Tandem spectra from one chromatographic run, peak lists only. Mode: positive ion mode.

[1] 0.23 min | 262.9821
mz  Abund
82.9978  87
100.9743  28
101.0089  109
101.9496  46
104.9916  582
119.0177  27
128.9537  49
132.1397  29
142.9753  33
143.0186  61
143.0545  221
161.0639  142
162.9258  29
180.9770  95
203.0425  33
203.0772  101
203.1113  200
262.9802  1000

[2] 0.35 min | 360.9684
mz  Abund
101.0606  30
111.0440  44
129.0539  66
148.0385  153
187.0498  33
189.0648  42
192.0521  183
215.1269  541
219.0391  32
233.0550  906
233.1376  33
234.0625  41
318.9566  36
342.9582  31
343.1739  115
360.9676  1000

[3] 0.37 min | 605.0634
mz  Abund
135.0022  142
249.0675  81
254.8229  62
260.9283  78
268.9973  57
276.9005  104
277.1016  1000
299.0081  182
359.1050  328
372.7387  60
427.1293  110
440.9671  53
441.1070  622
463.1921  131
487.0902  63
507.2003  67
522.9729  156
523.1100  56

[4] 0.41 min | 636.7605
mz  Abund
112.8953  194
136.9393  160
218.9426  132
276.9017  272
284.9719  85
292.8759  726
293.0742  113
300.9459  201
309.0480  73
316.9206  142
440.9078  126
456.8808  378
472.8549  212
473.0543  81
480.9272  81
538.8832  510
554.8593  178
636.7574  1000

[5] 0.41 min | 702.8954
mz  Abund
112.8953  164
136.9398  136
218.9430  132
260.9268  151
276.9010  664
284.9716  188
292.8746  363
300.9453  283
424.9352  98
440.9067  486
456.8816  245
464.9512  143
522.9097  428
538.8842  694
546.9534  161
604.9117  177
620.8882  161
702.8892  1000

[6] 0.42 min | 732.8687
mz  Abund
136.9393  398
218.9429  414
284.9703  257
300.9467  563
307.0120  1000
316.9194  449
352.9173  267
389.0160  279
455.0468  274
471.0205  854
480.9248  541
486.9912  273
552.9247  302
553.0263  270
568.8938  615
568.9982  302
635.0266  856
650.9978  336

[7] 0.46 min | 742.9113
mz  Abund
136.9391  147
218.9421  276
234.9155  71
284.9716  159
300.9456  591
316.9196  311
382.9483  185
398.9232  164
415.1092  82
464.9512  330
480.9276  355
496.9043  85
546.9569  150
562.9284  611
578.9050  397
584.9675  40
644.9319  255
742.9127  1000

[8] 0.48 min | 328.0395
mz  Abund
152.0627  92
164.0278  46
165.0693  131
166.0816  37
167.0853  569
264.0795  80
287.1639  26
293.1765  33
293.2129  49
311.1853  18
311.2110  18
328.0402  1000

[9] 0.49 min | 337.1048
mz  Abund
96.9248  19
112.8973  21
114.8947  18
128.9904  16
172.9074  35
186.9936  29
254.8529  33
254.9800  22
255.0766  55
255.1003  22
255.1169  18
255.1600  22
277.0923  30
278.1537  14
279.1561  35
296.0787  41
301.2132  19
337.1048  1000

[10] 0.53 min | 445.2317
mz  Abund
59.0627  325
157.1036  32
251.1035  29
253.1930  21
271.2057  85
280.9574  36
294.9272  19
311.1183  19
362.9601  83
363.1184  31
363.1642  25
384.9287  25
385.1932  22
417.2055  33
427.1966  33
427.2758  18
427.3163  50
445.2341  1000

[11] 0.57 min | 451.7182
mz  Abund
133.0873  64
228.9991  84
239.1491  427
239.1785  43
387.3215  163
392.1555  55
396.1018  110
405.3376  333
416.3161  319
434.2401  115
434.3474  460
435.1582  115
437.1942  1000
437.2214  115

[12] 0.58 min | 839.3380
mz  Abund
425.1343  255
453.1658  1000
839.3378  112

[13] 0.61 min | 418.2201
mz  Abund
119.0858  811
120.0889  765
121.0925  240
122.0960  52
135.0783  34
136.0831  29
215.1272  28
401.2156  421
418.2185  1000

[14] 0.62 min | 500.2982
mz  Abund
86.0972  333
119.0840  14
147.1169  12
177.1171  11
279.2287  32
371.2314  36
401.3424  10
411.3249  34
423.3526  15
429.3387  29
447.3481  43
465.3568  113
483.2574  11
483.3546  79
500.2983  1000

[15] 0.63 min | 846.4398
mz  Abund
119.0858  133
135.0805  39
281.1381  75
415.2112  1000
432.2381  406
846.4410  146

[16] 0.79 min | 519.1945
mz  Abund
437.1925  1000
459.1741  148
519.1948  129

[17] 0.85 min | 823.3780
mz  Abund
409.1732  228
437.1931  1000
455.1674  37
823.3788  396

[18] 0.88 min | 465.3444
mz  Abund
175.0166  48
231.0783  40
293.0331  108
315.2244  44
349.0949  466
354.1926  53
385.2925  41
387.3226  74
393.0798  44
393.3114  70
401.3419  63
405.1617  1000
405.2611  54
407.1801  67
411.3223  124
429.3338  335
447.3449  352
448.2059  354

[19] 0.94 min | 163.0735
mz  Abund
51.0253  75
53.0412  62
77.0396  516
105.0339  1000
163.0747  821

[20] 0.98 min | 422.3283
mz  Abund
85.0294  37
119.0251  35
175.0141  139
287.1230  42
293.0322  225
349.0962  1000
405.1588  801
422.3271  955

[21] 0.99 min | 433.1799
mz  Abund
119.0850  768
120.0894  217
133.0652  48
134.0683  30
135.0805  174
136.0835  122
281.1378  55
282.1400  101
351.0978  36
392.1657  68
415.2047  48
416.2144  1000
433.1762  331

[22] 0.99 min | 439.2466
mz  Abund
83.0504  50
111.0471  40
119.0852  1000
133.0641  210
261.1100  511
305.1731  63
375.3251  39
376.3185  35
385.3138  85
403.3174  122
421.3289  82
422.3478  73
439.2460  847

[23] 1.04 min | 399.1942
mz  Abund
83.0494  88
119.0851  803
120.0900  108
133.0653  136
135.0797  113
199.0709  100
227.0453  161
235.1478  120
256.9623  122
283.1096  93
287.0676  227
299.1593  180
338.9655  237
339.1650  110
343.1278  744
356.9798  76
381.2861  114
399.1968  1000

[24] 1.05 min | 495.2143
mz  Abund
124.9975  7
184.0730  163
185.0764  57
389.3440  12
399.3189  7
415.2784  8
417.3185  11
417.3474  9
435.1615  35
435.3526  15
437.1934  21
477.3184  33
477.3927  9
495.2123  1000

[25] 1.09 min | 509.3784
mz  Abund
231.2552  27
337.0193  30
337.2727  50
339.2505  80
344.9876  14
393.0890  97
403.3572  16
413.3371  17
431.3492  22
445.3653  16
449.1530  37
449.3625  39
456.3528  16
474.3664  70
491.3785  49
492.2926  68
492.3804  47
509.3801  1000

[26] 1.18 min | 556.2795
mz  Abund
104.1063  36
184.0717  58
223.1673  18
255.1038  14
327.1982  21
449.3695  19
467.3875  32
496.1676  90
496.2995  20
497.2014  126
503.4121  48
514.1873  37
521.4187  187
538.2957  20
538.8018  48
539.4220  75
539.4420  33
556.2780  1000

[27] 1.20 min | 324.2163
mz  Abund
57.0720  66
101.0589  52
149.0223  792
177.1299  46
195.1028  24
202.9682  99
205.0854  366
223.1034  26
247.1437  55
265.1132  85
265.1258  85
279.1570  553
289.2214  118
306.2516  121
307.1377  30
324.2171  1000

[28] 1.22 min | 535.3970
mz  Abund
104.1054  6
219.1391  9
256.9667  8
307.1092  12
319.2246  9
339.2508  192
363.1721  23
414.9525  6
419.2330  17
475.1947  17
475.2936  22
476.2451  37
499.3893  16
500.3892  14
518.2041  10
518.3471  6
533.6812  12
535.3969  1000

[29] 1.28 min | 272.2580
mz  Abund
57.0736  27
72.0469  15
87.0453  156
168.0072  23
173.1321  18
212.2369  474
230.2425  21
237.2147  28
240.2206  21
255.1749  25
255.2090  29
255.2338  43
272.2589  1000

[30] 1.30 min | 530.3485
mz  Abund
88.0779  63
88.1132  325
103.0391  80
145.1034  78
263.2348  124
281.2473  381
299.2569  158
317.2657  200
325.2707  76
330.2744  71
389.2675  1000
455.1914  69
471.2118  70
471.2494  158
479.1862  85
495.3167  87
520.3455  81
530.3483  545

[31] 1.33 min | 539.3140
mz  Abund
104.1073  113
184.0740  23
319.1932  52
337.2722  50
455.1900  72
456.1843  30
468.3917  27
473.1996  35
502.2591  47
502.3282  100
503.3265  34
503.4116  22
504.4086  36
509.7746  48
510.2792  21
520.3391  34
521.4181  161
539.3127  1000

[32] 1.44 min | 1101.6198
mz  Abund
499.2251  13
518.3210  9
519.3176  6
523.2175  11
534.2931  8
542.3176  19
543.3235  16
558.2941  120
582.2944  119
1041.5667  13
1041.6188  5
1101.6256  1000

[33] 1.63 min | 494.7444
mz  Abund
88.1107  398
133.0852  47
183.0451  219
184.0737  458
185.0766  110
192.9539  112
228.9987  183
327.2030  329
374.9369  156
375.1822  1000
431.1829  587
434.3685  968
435.1667  253
441.3788  636
459.3831  260
476.3847  176

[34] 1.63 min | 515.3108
mz  Abund
86.0979  14
104.1077  143
162.9472  22
240.0993  24
313.2726  35
316.9514  15
419.1857  22
419.2561  14
431.1867  28
449.1950  16
475.2160  21
478.2604  46
478.3289  153
479.3326  23
485.7778  71
486.2799  15
513.6609  14
515.3130  1000

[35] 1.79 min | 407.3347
mz  Abund
88.1134  39
89.0609  154
133.0862  212
155.0108  78
177.1076  195
184.0696  85
195.1190  88
198.9631  59
239.1488  1000
295.1927  36
325.2104  580
347.1909  224
363.2480  99
389.3009  41
389.3349  165

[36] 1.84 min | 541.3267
mz  Abund
104.1079  80
184.0723  45
219.1756  23
240.0978  24
316.9498  21
321.2131  25
339.2898  29
457.2025  29
475.2154  21
504.2760  26
504.3433  125
505.3435  24
505.4235  36
511.7913  36
512.2915  14
523.3674  18
523.4335  65
541.3267  1000

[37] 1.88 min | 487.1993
mz  Abund
157.0623  11
219.0535  157
265.2106  6
275.1381  6
317.1859  6
353.1282  93
469.4001  19
470.4013  6
487.2005  1000

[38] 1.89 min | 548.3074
mz  Abund
86.0980  11
104.1081  38
119.0864  39
125.0021  9
162.9553  30
184.0729  188
263.1284  9
324.2785  9
327.2883  9
339.2905  12
485.2632  28
488.2020  12
489.2373  226
530.3561  24
531.2739  71
548.3110  1000

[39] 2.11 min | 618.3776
mz  Abund
88.0766  23
88.1137  541
119.0859  31
531.2729  83
618.3762  1000

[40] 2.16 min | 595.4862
mz  Abund
184.0723  174
279.2320  65
316.1988  87
391.3557  63
405.3710  122
435.3461  95
453.1790  61
463.3787  92
475.3052  51
535.1847  370
535.3081  99
535.3615  77
541.4562  68
559.4708  444
560.4759  169
577.4812  780
593.5178  58
595.4896  1000

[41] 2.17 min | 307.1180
mz  Abund
55.0195  33
55.0555  65
69.0319  27
83.0145  40
83.0508  74
105.0683  124
107.0865  46
111.0434  165
133.0652  888
135.0821  94
139.0370  52
145.1030  40
149.1363  54
173.0424  29
177.1630  44
261.1107  53
290.2709  122
307.1161  1000

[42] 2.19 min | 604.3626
mz  Abund
74.0984  147
119.0862  20
146.9808  30
341.3058  47
397.1982  29
399.2288  11
471.2899  15
487.2748  157
531.2725  50
544.3388  17
546.3494  314
569.3759  13
587.3915  13
602.4340  13
604.3607  1000

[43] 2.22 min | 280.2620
mz  Abund
121.0282  51
122.0313  32
149.0228  1000
150.0264  954
205.0849  45
206.0885  113
245.2260  44
263.2365  80
280.2643  137

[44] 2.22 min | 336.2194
mz  Abund
295.1934  1000
313.2043  412
331.2169  67
336.2202  105

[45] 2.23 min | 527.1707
mz  Abund
86.1024  20
124.9997  52
133.0847  23
177.1143  19
184.0726  500
185.0756  187
186.0773  131
187.0792  27
327.1992  71
328.2019  79
365.1089  18
454.1236  26
457.1501  152
471.1174  121
510.1891  162
510.4303  22
524.3704  28
527.1711  1000

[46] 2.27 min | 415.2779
mz  Abund
119.0855  97
295.1940  1000
313.2043  449
331.2152  68
355.2154  106
355.2495  49
415.2805  158

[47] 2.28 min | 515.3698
mz  Abund
247.1666  144
265.1770  283
272.3106  9
273.1817  139
291.1927  70
395.2461  20
411.1887  22
434.4019  11
452.4153  9
455.1877  20
455.3634  22
462.4027  40
473.1980  12
498.4188  18
515.3702  1000

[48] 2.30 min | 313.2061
mz  Abund
91.0545  677
121.0280  39
149.0232  1000
205.0851  195
220.1262  31
281.2499  50
295.1941  353
313.2034  286

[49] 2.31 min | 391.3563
mz  Abund
57.0717  30
59.0619  31
59.0699  27
71.0876  27
81.0718  34
95.0873  46
109.1031  32
121.0279  31
149.0227  860
167.0335  90
235.1467  46
237.1641  62
279.1595  72
279.2288  39
321.2755  27
331.1441  121
391.3548  1000

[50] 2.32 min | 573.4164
mz  Abund
119.0865  44
187.0952  39
311.3032  142
312.2953  191
341.2075  60
431.3306  151
443.3575  68
453.1845  761
459.3431  69
471.1915  413
513.1787  73
513.2091  55
513.3210  303
514.2912  55
537.4240  75
555.4390  458
562.3026  38
573.4157  1000

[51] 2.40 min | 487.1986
mz  Abund
146.9804  54
157.0597  14
165.1644  10
219.0539  102
297.2600  7
307.2296  14
325.2421  34
341.3016  27
341.3203  7
353.1253  43
469.4056  38
487.1999  1000

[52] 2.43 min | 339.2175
mz  Abund
81.0746  30
95.0939  54
109.1001  35
233.2295  51
279.1951  56
279.2296  281
283.1668  56
297.2413  77
321.2107  1000
321.2802  60

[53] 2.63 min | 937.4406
mz  Abund
301.1401  440
659.2859  1000
937.4372  837

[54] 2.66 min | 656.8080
mz  Abund
337.0222  32
525.1802  88
526.1832  39
527.1857  55
528.1877  37
581.2432  401
582.2444  107
583.2477  219
584.2516  256
637.3047  1000
638.3079  289
639.3113  321
640.3143  980
648.2979  35
654.3330  149
656.8097  223

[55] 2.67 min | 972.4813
mz  Abund
581.2424  154
637.3056  1000
638.3096  221
654.3324  250
655.3353  53
972.4824  160

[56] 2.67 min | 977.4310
mz  Abund
659.2867  1000
659.7864  34
660.2904  187
977.4357  868

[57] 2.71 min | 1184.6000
mz  Abund
397.1997  44
525.1796  54
531.2733  1000
548.3004  92
581.2429  63
637.3033  150
654.3300  62
1184.5983  478

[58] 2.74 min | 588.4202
mz  Abund
59.0623  18
89.0609  19
107.0254  14
133.0870  16
151.0504  46
177.1123  23
195.0792  21
281.2462  19
313.2732  12
389.1929  112
425.3227  32
441.3210  21
468.1975  22
471.2919  13
530.3572  21
553.4819  11
571.4908  16
588.4210  1000

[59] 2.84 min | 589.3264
mz  Abund
59.0626  368
589.3251  1000

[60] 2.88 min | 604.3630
mz  Abund
74.0978  251
88.1143  22
119.0851  24
146.9877  17
323.2746  287
324.2791  278
326.2782  50
397.2002  38
487.2815  116
531.2717  126
544.1826  22
544.3650  67
544.3790  28
546.3513  107
586.4694  29
586.5018  47
587.4113  17
604.3609  1000

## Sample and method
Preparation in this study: Serum lipid extraction.
Study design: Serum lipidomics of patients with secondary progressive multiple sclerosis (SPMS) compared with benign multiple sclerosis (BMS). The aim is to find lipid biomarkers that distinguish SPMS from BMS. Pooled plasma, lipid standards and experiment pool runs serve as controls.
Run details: method: LC-QTOF positive mode; run type: pooled QC
Dataset: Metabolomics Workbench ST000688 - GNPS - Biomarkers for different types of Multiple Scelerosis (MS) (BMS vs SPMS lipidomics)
